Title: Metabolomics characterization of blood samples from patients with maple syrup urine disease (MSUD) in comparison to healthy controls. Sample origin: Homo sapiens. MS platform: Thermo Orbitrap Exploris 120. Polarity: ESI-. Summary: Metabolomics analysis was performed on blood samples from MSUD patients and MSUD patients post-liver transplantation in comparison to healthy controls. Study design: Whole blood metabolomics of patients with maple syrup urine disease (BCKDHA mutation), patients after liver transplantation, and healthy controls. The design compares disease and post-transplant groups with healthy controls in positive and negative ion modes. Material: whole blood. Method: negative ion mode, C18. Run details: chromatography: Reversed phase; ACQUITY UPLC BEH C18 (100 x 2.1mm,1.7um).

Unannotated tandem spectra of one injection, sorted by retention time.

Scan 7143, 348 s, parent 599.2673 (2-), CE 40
96.0079|100; 113.0345|19; 114.0189|59; 123.0554|11; 131.0447|18; 149.0344|17; 155.0452|99; 173.0562|17; 179.1169|20; 193.0244|15;
211.0361|21; 214.1550|17; 309.2272|15; 317.6963|12; 398.2721|11; 445.7189|18; 475.2347|17; 475.7384|13; 494.2253|24; 572.2539|27;
572.7551|19; 581.2543|49; 581.7531|35; 582.2499|14; 590.2620|13; 636.4098|10; 662.3830|14; 874.4453|18

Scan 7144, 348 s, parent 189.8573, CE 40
61.9874|18; 102.9480|7; 132.8826|2; 143.8644|100; 144.8648|3; 145.8616|11; 146.9373|2; 154.9128|2; 161.8741|13; 189.8566|11

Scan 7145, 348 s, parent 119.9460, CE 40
61.9873|100; 76.9638|5; 92.9586|45; 119.9460|4

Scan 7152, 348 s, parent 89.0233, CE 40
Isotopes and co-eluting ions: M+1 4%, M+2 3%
71.0125|4; 83.8999|1; 87.0075|2; 89.0233|100

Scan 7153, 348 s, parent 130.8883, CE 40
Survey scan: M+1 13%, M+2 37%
61.9873|1; 102.9875|1; 115.9191|1; 130.8883|100

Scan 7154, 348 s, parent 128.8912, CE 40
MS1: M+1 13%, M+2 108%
57.8896|1; 61.9870|1; 102.9883|1; 128.8913|100

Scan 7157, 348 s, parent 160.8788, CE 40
132.9806|100

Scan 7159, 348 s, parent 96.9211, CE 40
78.9580|100; 90.1325|5; 96.9212|19

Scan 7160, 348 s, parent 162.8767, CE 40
162.8384|100; 162.8885|2; 162.8983|1

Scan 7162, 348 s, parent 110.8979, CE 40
68.9947|100; 91.1216|52; 110.8982|88

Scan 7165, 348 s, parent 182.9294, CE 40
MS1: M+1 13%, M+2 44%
61.9873|100; 182.9295|51

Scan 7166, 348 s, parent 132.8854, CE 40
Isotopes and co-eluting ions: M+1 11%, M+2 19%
92.0242|3; 99.9244|3; 107.0344|2; 115.9197|3; 132.8855|100

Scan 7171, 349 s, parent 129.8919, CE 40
61.9870|7; 102.9881|15; 129.8919|100

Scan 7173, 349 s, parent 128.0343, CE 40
61.9878|13; 128.0340|100

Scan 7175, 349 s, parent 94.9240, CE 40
78.9580|61; 79.9556|4; 94.9239|100

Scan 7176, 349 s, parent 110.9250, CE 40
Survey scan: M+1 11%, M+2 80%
68.9948|7; 110.9251|100

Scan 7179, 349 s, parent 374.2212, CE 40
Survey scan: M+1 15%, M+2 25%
61.9868|32; 110.9134|35; 128.8913|40; 140.9143|36; 155.9098|34; 217.1278|38; 374.2219|100

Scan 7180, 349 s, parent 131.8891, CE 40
106.0878|4; 115.9197|10; 131.8890|100

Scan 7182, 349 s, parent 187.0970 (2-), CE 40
61.9873|27; 97.0650|1; 125.0962|12; 125.8731|1; 128.8912|2; 130.8888|1; 141.8672|100; 142.8674|2; 159.8781|14; 187.0975|8;
303.0854|2

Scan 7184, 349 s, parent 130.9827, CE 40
102.9877|100; 115.9196|50

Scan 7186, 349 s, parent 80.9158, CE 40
75.0228|1; 80.9157|100

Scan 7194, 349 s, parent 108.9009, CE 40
56.1537|56; 66.8697|36; 76.1743|35; 108.9004|100

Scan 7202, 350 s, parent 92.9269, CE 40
73.3663|2; 92.9270|100

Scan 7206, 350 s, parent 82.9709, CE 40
79.3860|100

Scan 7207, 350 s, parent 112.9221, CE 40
68.9947|6; 102.9874|8; 112.9221|100

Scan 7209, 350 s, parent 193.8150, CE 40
61.9873|6; 158.8459|10; 160.8414|100; 160.8902|1; 164.9631|2; 193.8152|5

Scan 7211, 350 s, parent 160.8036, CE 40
132.9804|100

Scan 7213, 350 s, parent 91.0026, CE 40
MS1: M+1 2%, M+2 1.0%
80.0630|87; 85.9194|100

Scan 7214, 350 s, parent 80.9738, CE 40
55.5895|100

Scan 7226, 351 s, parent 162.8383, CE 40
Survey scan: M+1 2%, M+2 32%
162.8385|100; 162.8872|1; 162.9028|1
